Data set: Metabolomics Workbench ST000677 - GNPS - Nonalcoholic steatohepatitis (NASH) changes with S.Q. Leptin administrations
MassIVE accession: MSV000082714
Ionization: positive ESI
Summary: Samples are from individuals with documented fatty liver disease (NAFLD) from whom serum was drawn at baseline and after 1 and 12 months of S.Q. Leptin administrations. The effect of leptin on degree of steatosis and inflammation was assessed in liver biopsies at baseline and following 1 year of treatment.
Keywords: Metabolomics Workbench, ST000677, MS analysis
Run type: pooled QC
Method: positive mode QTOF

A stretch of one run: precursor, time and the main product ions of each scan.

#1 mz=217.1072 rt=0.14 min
59.062 [7%] 83.049 [5%] 97.990 [5%] 98.974 [100%] 111.040 [5%] 115.960 [10%] 129.072 [7%] 147.116 [5%] 155.068 [8%] 157.015 [30%] 157.081 [6%] 158.009 [79%] 173.075 [10%] 175.983 [9%] 180.979 [7%] 182.084 [6%] 200.087 [6%] 200.129 [7%]

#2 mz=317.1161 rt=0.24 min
59.061 [4%] 88.111 [5%] 98.974 [8%] 128.950 [5%] 214.954 [4%] 256.961 [100%] 258.244 [5%] 274.976 [3%] 282.246 [8%] 298.884 [4%] 298.943 [6%] 300.257 [7%]

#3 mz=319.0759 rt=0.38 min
96.922 [11%] 112.895 [9%] 121.028 [12%] 136.939 [29%] 138.938 [41%] 138.994 [39%] 218.943 [10%] 220.941 [21%] 233.036 [100%] 236.884 [11%] 236.915 [13%] 244.784 [5%] 260.927 [8%] 319.075 [59%]

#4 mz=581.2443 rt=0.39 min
136.939 [40%] 138.938 [35%] 218.943 [41%] 220.940 [31%] 234.916 [12%] 236.914 [20%] 276.901 [12%] 283.106 [13%] 295.107 [12%] 300.947 [37%] 302.942 [32%] 316.918 [35%] 318.917 [88%] 400.922 [30%] 416.889 [20%] 480.927 [25%] 482.921 [100%] 498.897 [30%]

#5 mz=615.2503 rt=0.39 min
112.895 [4%] 136.940 [5%] 218.940 [4%] 236.914 [4%] 292.873 [8%] 294.871 [5%] 315.134 [6%] 316.918 [4%] 318.919 [5%] 336.895 [3%] 514.873 [4%] 516.846 [3%] 516.883 [5%] 524.212 [4%] 555.065 [4%] 566.307 [4%] 597.234 [27%] 615.249 [100%]

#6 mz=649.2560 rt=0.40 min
112.897 [8%] 136.939 [11%] 218.943 [8%] 234.915 [9%] 292.875 [18%] 294.871 [14%] 299.140 [9%] 300.949 [11%] 301.115 [5%] 316.920 [13%] 332.892 [6%] 452.805 [8%] 550.777 [7%] 550.895 [6%] 550.930 [13%] 567.315 [5%] 589.302 [6%] 649.263 [100%]

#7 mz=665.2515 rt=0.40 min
136.940 [18%] 218.942 [15%] 234.918 [14%] 292.874 [25%] 300.943 [14%] 315.137 [8%] 316.923 [15%] 318.920 [13%] 332.894 [13%] 482.932 [12%] 529.212 [11%] 566.918 [12%] 567.314 [51%] 570.840 [11%] 605.251 [25%] 616.353 [30%] 647.236 [15%] 665.259 [100%]

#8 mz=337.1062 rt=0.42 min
136.940 [6%] 138.938 [23%] 140.938 [6%] 172.910 [1%] 234.039 [1%] 236.915 [14%] 238.914 [14%] 239.070 [1%] 277.059 [1%] 292.882 [1%] 320.079 [2%] 337.106 [100%]

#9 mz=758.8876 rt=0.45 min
136.940 [6%] 218.943 [11%] 234.918 [7%] 300.947 [16%] 316.920 [28%] 332.895 [3%] 382.951 [3%] 398.922 [10%] 414.902 [4%] 464.953 [8%] 480.927 [27%] 496.904 [11%] 562.933 [18%] 578.900 [44%] 594.884 [8%] 660.905 [20%] 676.888 [4%] 758.884 [100%]

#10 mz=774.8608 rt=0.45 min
136.940 [5%] 218.942 [9%] 234.917 [11%] 300.946 [9%] 316.921 [30%] 332.894 [10%] 398.923 [13%] 414.896 [12%] 480.928 [14%] 496.902 [27%] 512.879 [5%] 578.908 [26%] 594.879 [31%] 610.859 [5%] 676.885 [22%] 725.413 [2%] 725.930 [6%] 774.860 [100%]

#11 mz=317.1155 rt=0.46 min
136.939 [100%] 218.943 [48%] 234.917 [22%] 299.139 [11%] 317.115 [58%]

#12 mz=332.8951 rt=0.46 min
136.940 [100%] 234.917 [88%] 332.895 [34%]

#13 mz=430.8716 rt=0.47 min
136.939 [71%] 176.871 [3%] 234.916 [88%] 332.894 [100%] 333.070 [4%] 333.119 [7%] 371.106 [4%] 430.878 [27%]

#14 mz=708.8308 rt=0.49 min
176.873 [14%] 323.129 [11%] 409.184 [8%] 425.140 [100%] 427.139 [7%] 453.154 [19%] 453.176 [51%] 611.360 [8%] 617.748 [8%] 626.917 [8%] 646.856 [18%] 648.664 [8%] 648.817 [18%] 649.188 [8%] 659.916 [14%] 667.904 [17%] 691.430 [23%] 700.446 [8%]

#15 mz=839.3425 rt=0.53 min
425.138 [48%] 453.169 [100%] 839.345 [14%]

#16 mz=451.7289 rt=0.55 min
225.162 [21%] 229.001 [27%] 275.197 [29%] 323.273 [26%] 378.079 [28%] 381.260 [21%] 387.326 [28%] 392.096 [28%] 395.122 [21%] 398.311 [50%] 399.290 [21%] 406.301 [21%] 415.322 [58%] 416.322 [100%] 433.328 [63%] 434.167 [37%] 434.278 [22%] 435.165 [15%]

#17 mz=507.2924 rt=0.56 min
133.085 [1%] 409.161 [1%] 425.134 [35%] 489.362 [1%] 498.857 [5%] 507.293 [100%]

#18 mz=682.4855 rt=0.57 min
89.061 [2%] 133.084 [1%] 147.104 [2%] 177.115 [1%] 189.150 [1%] 203.163 [2%] 267.124 [2%] 268.195 [2%] 387.179 [10%] 404.212 [5%] 415.210 [9%] 432.238 [7%] 438.191 [2%] 453.167 [2%] 454.187 [4%] 622.215 [2%] 673.950 [3%] 682.484 [100%]

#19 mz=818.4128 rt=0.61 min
119.084 [10%] 281.137 [5%] 387.180 [27%] 404.207 [20%] 415.212 [100%] 432.240 [57%] 818.414 [36%]

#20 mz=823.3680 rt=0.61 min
409.162 [25%] 437.195 [100%] 823.372 [42%]

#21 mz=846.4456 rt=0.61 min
119.085 [14%] 135.080 [6%] 281.139 [14%] 295.117 [4%] 397.202 [5%] 415.212 [100%] 432.238 [62%] 846.445 [22%]

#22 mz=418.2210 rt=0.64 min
119.085 [39%] 120.088 [38%] 121.091 [12%] 122.095 [2%] 135.079 [5%] 136.084 [5%] 137.088 [2%] 138.089 [1%] 267.122 [1%] 282.136 [2%] 283.147 [1%] 284.155 [2%] 383.291 [2%] 401.196 [1%] 418.220 [100%]

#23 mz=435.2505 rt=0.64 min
119.084 [18%] 120.088 [22%] 121.091 [7%] 135.079 [9%] 136.084 [9%] 137.086 [3%] 229.001 [7%] 283.144 [5%] 284.145 [4%] 417.217 [5%] 418.221 [100%] 435.249 [27%]

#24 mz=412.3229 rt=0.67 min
59.050 [6%] 89.060 [2%] 101.096 [2%] 115.111 [3%] 145.121 [3%] 147.101 [3%] 159.138 [10%] 173.155 [3%] 203.167 [4%] 217.181 [4%] 283.178 [2%] 359.288 [6%] 395.301 [65%] 403.797 [4%] 412.328 [100%]

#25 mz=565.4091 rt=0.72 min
59.050 [1%] 89.059 [2%] 103.073 [1%] 133.085 [2%] 145.121 [2%] 147.100 [1%] 159.135 [4%] 177.111 [2%] 191.134 [1%] 203.158 [1%] 203.171 [1%] 217.181 [1%] 453.170 [2%] 556.896 [14%] 557.397 [1%] 563.595 [2%] 563.622 [1%] 565.409 [100%]

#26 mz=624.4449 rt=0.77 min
59.052 [1%] 89.059 [1%] 133.084 [3%] 145.120 [2%] 159.137 [2%] 177.108 [2%] 189.144 [1%] 191.126 [1%] 203.160 [2%] 205.144 [1%] 322.726 [1%] 437.188 [2%] 438.196 [2%] 468.341 [1%] 615.925 [4%] 615.950 [2%] 616.421 [2%] 624.443 [100%]

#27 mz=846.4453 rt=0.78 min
119.085 [10%] 135.080 [3%] 281.138 [9%] 415.212 [100%] 432.239 [32%] 846.447 [17%]

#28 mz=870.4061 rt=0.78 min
453.167 [22%] 454.172 [38%] 455.172 [100%] 456.173 [76%]

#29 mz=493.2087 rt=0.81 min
145.119 [4%] 165.027 [3%] 175.018 [4%] 203.161 [4%] 231.080 [3%] 275.068 [4%] 331.131 [30%] 369.177 [5%] 377.093 [14%] 387.192 [14%] 395.102 [29%] 433.159 [23%] 439.314 [5%] 451.165 [100%] 457.356 [4%] 484.353 [18%] 484.855 [6%] 493.213 [100%]

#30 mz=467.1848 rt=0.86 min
149.135 [1%] 215.169 [1%] 305.246 [1%] 387.317 [1%] 389.334 [3%] 394.069 [1%] 394.094 [2%] 403.355 [3%] 413.348 [5%] 431.352 [10%] 432.325 [1%] 432.348 [1%] 449.330 [2%] 449.358 [5%] 450.163 [4%] 450.215 [1%] 450.359 [1%] 467.184 [100%]

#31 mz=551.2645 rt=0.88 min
59.062 [5%] 137.071 [2%] 159.132 [1%] 205.146 [1%] 249.167 [1%] 415.209 [1%] 453.169 [12%] 491.124 [7%] 491.303 [1%] 515.381 [2%] 516.374 [3%] 533.369 [1%] 533.399 [1%] 534.388 [2%] 542.399 [2%] 542.894 [1%] 549.501 [1%] 551.265 [100%]

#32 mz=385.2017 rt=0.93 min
133.065 [100%] 251.129 [54%] 368.285 [3%] 385.203 [16%]

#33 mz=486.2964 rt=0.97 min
59.064 [1%] 88.113 [21%] 102.126 [2%] 263.234 [1%] 387.321 [2%] 391.358 [3%] 397.341 [2%] 415.359 [11%] 433.362 [12%] 450.363 [2%] 451.378 [10%] 451.403 [2%] 468.392 [2%] 469.266 [3%] 469.343 [2%] 469.372 [4%] 469.391 [9%] 486.297 [100%]

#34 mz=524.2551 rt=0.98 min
331.133 [10%] 377.093 [5%] 387.194 [6%] 395.104 [24%] 433.153 [6%] 451.167 [100%] 507.232 [9%] 524.256 [25%]

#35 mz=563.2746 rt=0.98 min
59.061 [7%] 133.088 [1%] 441.305 [2%] 459.171 [1%] 459.314 [1%] 483.422 [1%] 503.217 [1%] 503.295 [2%] 503.322 [1%] 527.332 [2%] 545.313 [1%] 557.723 [1%] 563.279 [100%]

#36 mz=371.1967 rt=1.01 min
59.062 [81%] 119.086 [3%] 133.064 [6%] 145.102 [3%] 157.104 [4%] 174.101 [3%] 175.013 [9%] 185.132 [13%] 203.140 [3%] 221.151 [5%] 268.265 [32%] 315.136 [23%] 336.263 [4%] 353.207 [4%] 354.267 [5%] 371.198 [100%]

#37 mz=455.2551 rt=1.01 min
59.062 [22%] 119.084 [1%] 159.136 [1%] 337.201 [1%] 391.349 [1%] 395.169 [1%] 419.301 [1%] 419.343 [1%] 420.315 [1%] 437.351 [1%] 438.230 [1%] 438.346 [3%] 446.829 [2%] 453.728 [1%] 455.257 [100%]

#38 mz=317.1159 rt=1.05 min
81.072 [1%] 97.098 [1%] 125.135 [1%] 142.132 [2%] 161.129 [1%] 176.151 [1%] 208.182 [1%] 236.244 [1%] 246.233 [4%] 254.261 [2%] 256.965 [5%] 264.239 [8%] 281.249 [8%] 282.251 [42%] 299.261 [4%] 300.261 [31%] 317.112 [100%]

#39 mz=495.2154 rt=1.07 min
59.063 [1%] 104.107 [1%] 125.001 [1%] 184.073 [25%] 185.077 [6%] 374.936 [2%] 432.373 [1%] 435.158 [4%] 435.185 [2%] 441.385 [1%] 459.384 [4%] 477.231 [2%] 477.313 [3%] 477.392 [2%] 478.369 [3%] 493.653 [1%] 495.216 [100%]

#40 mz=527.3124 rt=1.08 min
59.061 [4%] 71.065 [2%] 249.180 [5%] 250.190 [3%] 267.205 [4%] 343.287 [2%] 467.162 [1%] 469.308 [7%] 471.146 [1%] 474.358 [2%] 474.370 [8%] 491.349 [6%] 492.370 [20%] 492.423 [2%] 509.382 [2%] 510.375 [7%] 510.404 [6%] 527.315 [100%]

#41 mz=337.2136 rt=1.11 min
59.062 [54%] 133.064 [14%] 157.098 [2%] 159.115 [7%] 187.112 [4%] 216.943 [4%] 279.097 [7%] 337.213 [100%]

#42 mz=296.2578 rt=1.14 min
149.022 [100%] 205.086 [18%] 279.160 [26%] 296.256 [23%]

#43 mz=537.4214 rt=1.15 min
223.173 [6%] 224.174 [6%] 277.221 [8%] 279.229 [8%] 345.265 [6%] 370.305 [6%] 389.341 [15%] 405.298 [7%] 449.158 [7%] 466.380 [6%] 479.211 [10%] 484.382 [12%] 501.393 [36%] 502.401 [34%] 519.404 [69%] 520.242 [42%] 520.417 [24%] 537.417 [100%]

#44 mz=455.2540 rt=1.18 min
59.062 [29%] 119.087 [3%] 147.103 [1%] 159.138 [1%] 301.252 [1%] 367.349 [1%] 395.348 [2%] 401.328 [1%] 401.345 [3%] 419.360 [6%] 437.343 [2%] 437.369 [2%] 438.360 [1%] 446.831 [6%] 455.252 [100%]

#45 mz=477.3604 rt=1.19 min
59.052 [3%] 59.059 [2%] 115.116 [2%] 159.137 [2%] 161.114 [2%] 189.137 [1%] 217.182 [2%] 223.159 [2%] 336.272 [2%] 417.349 [2%] 419.201 [6%] 441.350 [2%] 441.375 [6%] 459.364 [5%] 460.301 [2%] 460.362 [2%] 468.850 [17%] 477.357 [100%]

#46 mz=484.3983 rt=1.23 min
88.112 [8%] 263.237 [4%] 279.233 [4%] 295.230 [4%] 305.246 [4%] 363.316 [4%] 385.351 [6%] 389.344 [11%] 395.334 [5%] 403.361 [44%] 407.357 [4%] 413.336 [28%] 421.370 [27%] 431.352 [69%] 449.362 [61%] 467.372 [100%] 475.849 [4%] 484.393 [75%]

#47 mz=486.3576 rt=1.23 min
88.112 [27%] 279.227 [3%] 281.245 [4%] 379.325 [4%] 389.336 [4%] 391.334 [3%] 397.351 [5%] 405.374 [22%] 415.356 [37%] 423.383 [8%] 432.369 [3%] 433.324 [3%] 433.367 [38%] 441.220 [3%] 451.379 [34%] 469.255 [6%] 469.386 [37%] 486.357 [100%]

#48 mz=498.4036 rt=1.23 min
115.113 [3%] 133.087 [3%] 173.154 [5%] 177.114 [3%] 231.196 [4%] 327.204 [10%] 417.350 [2%] 427.346 [3%] 435.349 [4%] 445.325 [5%] 445.367 [3%] 463.338 [4%] 463.375 [3%] 481.182 [2%] 481.257 [3%] 481.331 [3%] 481.372 [25%] 498.402 [100%]

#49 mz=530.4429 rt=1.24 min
59.064 [8%] 88.112 [27%] 179.140 [8%] 197.154 [7%] 245.231 [10%] 253.253 [7%] 263.236 [18%] 281.249 [100%] 299.254 [16%] 299.268 [10%] 317.267 [61%] 459.380 [6%] 477.399 [18%] 495.386 [10%] 495.408 [16%] 513.397 [9%] 513.417 [22%] 530.447 [33%]

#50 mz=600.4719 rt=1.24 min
59.051 [2%] 115.110 [2%] 159.137 [2%] 173.154 [3%] 217.182 [2%] 231.195 [2%] 274.277 [1%] 275.223 [1%] 322.248 [1%] 353.259 [1%] 483.248 [1%] 503.179 [2%] 503.196 [1%] 542.327 [5%] 547.426 [1%] 565.432 [1%] 583.448 [13%] 600.466 [100%]

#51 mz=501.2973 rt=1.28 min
59.062 [20%] 466.362 [1%] 471.227 [1%] 483.378 [1%] 499.699 [1%] 501.299 [100%]

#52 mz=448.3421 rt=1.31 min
223.053 [6%] 279.111 [4%] 319.049 [3%] 335.182 [3%] 375.114 [14%] 413.300 [3%] 431.173 [88%] 448.342 [100%]

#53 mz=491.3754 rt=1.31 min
104.109 [4%] 166.064 [3%] 184.071 [20%] 215.140 [4%] 223.051 [4%] 271.215 [5%] 279.115 [4%] 319.041 [3%] 333.267 [3%] 335.172 [6%] 375.115 [10%] 377.275 [4%] 391.271 [3%] 431.176 [36%] 437.345 [5%] 455.344 [7%] 473.366 [30%] 491.369 [100%]

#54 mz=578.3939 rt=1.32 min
184.073 [12%] 502.329 [7%] 520.342 [100%] 578.396 [17%]

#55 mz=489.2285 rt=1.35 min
59.062 [29%] 119.088 [6%] 120.087 [4%] 133.066 [3%] 135.081 [3%] 231.112 [3%] 232.106 [2%] 249.110 [4%] 250.120 [8%] 282.151 [2%] 392.334 [2%] 409.364 [3%] 416.215 [10%] 431.191 [2%] 454.399 [2%] 472.273 [10%] 472.302 [4%] 489.228 [100%]

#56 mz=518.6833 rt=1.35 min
88.113 [67%] 104.108 [38%] 119.083 [20%] 184.071 [99%] 415.219 [25%] 455.189 [68%] 459.227 [37%] 459.248 [71%] 465.383 [39%] 483.295 [56%] 483.394 [32%] 500.349 [22%] 500.402 [16%] 501.252 [25%] 501.352 [16%] 501.407 [100%] 501.436 [16%] 516.234 [22%]

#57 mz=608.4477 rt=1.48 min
104.107 [3%] 277.219 [3%] 279.233 [4%] 313.146 [5%] 401.344 [2%] 435.346 [2%] 445.228 [4%] 520.339 [4%] 521.345 [18%] 537.428 [3%] 548.337 [4%] 549.239 [20%] 555.445 [15%] 573.452 [36%] 590.457 [2%] 591.463 [34%] 599.940 [8%] 608.452 [100%]

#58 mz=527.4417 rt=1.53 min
59.063 [17%] 184.076 [1%] 467.137 [1%] 467.289 [1%] 468.290 [1%] 491.308 [1%] 492.387 [1%] 509.411 [1%] 510.396 [2%] 527.439 [100%]

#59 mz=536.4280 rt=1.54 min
104.107 [5%] 164.954 [4%] 281.053 [3%] 339.251 [6%] 340.256 [6%] 369.278 [7%] 389.340 [4%] 401.306 [3%] 403.359 [9%] 405.297 [8%] 447.363 [6%] 465.371 [23%] 477.225 [44%] 478.199 [14%] 483.382 [21%] 501.397 [100%] 518.327 [4%] 519.407 [73%]

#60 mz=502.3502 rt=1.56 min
88.114 [1%] 104.108 [1%] 161.017 [1%] 165.089 [1%] 177.109 [1%] 189.164 [1%] 291.230 [1%] 313.272 [2%] 359.206 [2%] 359.223 [1%] 361.272 [1%] 399.252 [2%] 443.275 [20%] 484.283 [1%] 484.383 [1%] 485.286 [3%] 485.351 [10%] 502.356 [100%]

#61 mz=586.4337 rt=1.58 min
104.109 [5%] 159.136 [4%] 308.214 [6%] 459.234 [4%] 459.262 [11%] 496.341 [6%] 497.350 [9%] 499.337 [4%] 518.317 [28%] 523.458 [3%] 527.229 [3%] 527.251 [10%] 551.412 [3%] 551.475 [4%] 569.412 [3%] 569.459 [5%] 577.923 [10%] 586.437 [100%]

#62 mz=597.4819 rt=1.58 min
59.063 [8%] 104.109 [2%] 184.075 [4%] 319.111 [2%] 459.250 [1%] 478.332 [3%] 496.341 [46%] 497.350 [7%] 513.182 [3%] 518.319 [3%] 535.279 [2%] 535.304 [3%] 562.425 [2%] 579.491 [2%] 580.462 [2%] 597.478 [100%]

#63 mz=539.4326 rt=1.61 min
223.165 [3%] 379.284 [8%] 391.357 [12%] 457.407 [4%] 467.392 [6%] 468.396 [3%] 485.402 [8%] 486.409 [4%] 503.413 [34%] 504.412 [17%] 521.422 [100%] 522.425 [14%] 539.425 [43%]

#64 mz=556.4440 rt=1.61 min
89.060 [4%] 133.085 [9%] 177.111 [6%] 221.137 [2%] 283.175 [1%] 327.203 [2%] 371.229 [42%] 379.284 [1%] 391.357 [2%] 467.389 [2%] 485.400 [2%] 497.346 [4%] 498.348 [19%] 503.412 [9%] 521.422 [27%] 526.305 [2%] 539.428 [18%] 556.444 [100%]

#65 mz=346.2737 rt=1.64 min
98.984 [14%] 174.991 [9%] 176.984 [8%] 223.138 [2%] 230.097 [3%] 250.999 [8%] 252.993 [18%] 297.179 [3%] 311.253 [4%] 311.276 [6%] 311.296 [3%] 328.270 [2%] 329.007 [52%] 329.088 [4%] 329.170 [2%] 329.226 [4%] 329.275 [3%] 346.277 [100%]

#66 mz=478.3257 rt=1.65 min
86.099 [1%] 163.016 [2%] 165.031 [2%] 183.040 [3%] 229.004 [5%] 230.004 [2%] 337.273 [3%] 380.110 [2%] 405.124 [4%] 419.253 [4%] 433.160 [3%] 435.174 [1%] 436.177 [10%] 443.352 [3%] 460.283 [2%] 461.184 [12%] 476.797 [2%] 478.329 [100%]

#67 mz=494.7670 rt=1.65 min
183.045 [28%] 184.077 [35%] 229.006 [66%] 375.201 [20%] 379.104 [18%] 435.151 [47%] 435.180 [100%] 435.211 [21%] 441.367 [33%] 458.380 [39%] 476.372 [37%] 476.390 [17%] 477.215 [31%] 477.239 [23%] 477.333 [17%] 477.369 [56%] 477.413 [34%] 478.237 [17%]

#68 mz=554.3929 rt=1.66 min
184.073 [12%] 478.333 [8%] 496.343 [100%] 554.397 [15%]

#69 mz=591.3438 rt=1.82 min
59.063 [7%] 101.107 [3%] 279.226 [5%] 415.346 [2%] 435.172 [3%] 447.352 [2%] 449.356 [2%] 511.438 [5%] 519.421 [2%] 531.286 [3%] 533.335 [3%] 537.433 [3%] 555.423 [3%] 555.443 [2%] 556.442 [3%] 573.452 [14%] 573.472 [4%] 591.345 [100%]

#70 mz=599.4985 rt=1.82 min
59.062 [12%] 219.178 [1%] 319.195 [10%] 541.373 [1%] 545.501 [1%] 581.372 [1%] 582.418 [1%] 599.498 [100%]

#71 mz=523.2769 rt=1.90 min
86.095 [4%] 104.107 [23%] 105.110 [7%] 124.998 [5%] 184.073 [100%] 185.076 [27%] 340.293 [6%] 505.350 [60%] 505.421 [4%] 521.695 [5%]

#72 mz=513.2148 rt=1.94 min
457.153 [100%] 513.216 [42%]

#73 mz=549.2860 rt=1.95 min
59.062 [11%] 104.106 [1%] 119.084 [2%] 120.089 [1%] 184.073 [3%] 185.074 [1%] 263.129 [1%] 398.197 [1%] 412.195 [1%] 435.175 [2%] 448.183 [1%] 490.243 [4%] 493.225 [1%] 504.269 [1%] 531.365 [2%] 532.283 [10%] 547.562 [1%] 549.293 [100%]

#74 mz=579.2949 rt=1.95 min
88.112 [3%] 301.142 [100%] 579.296 [50%]
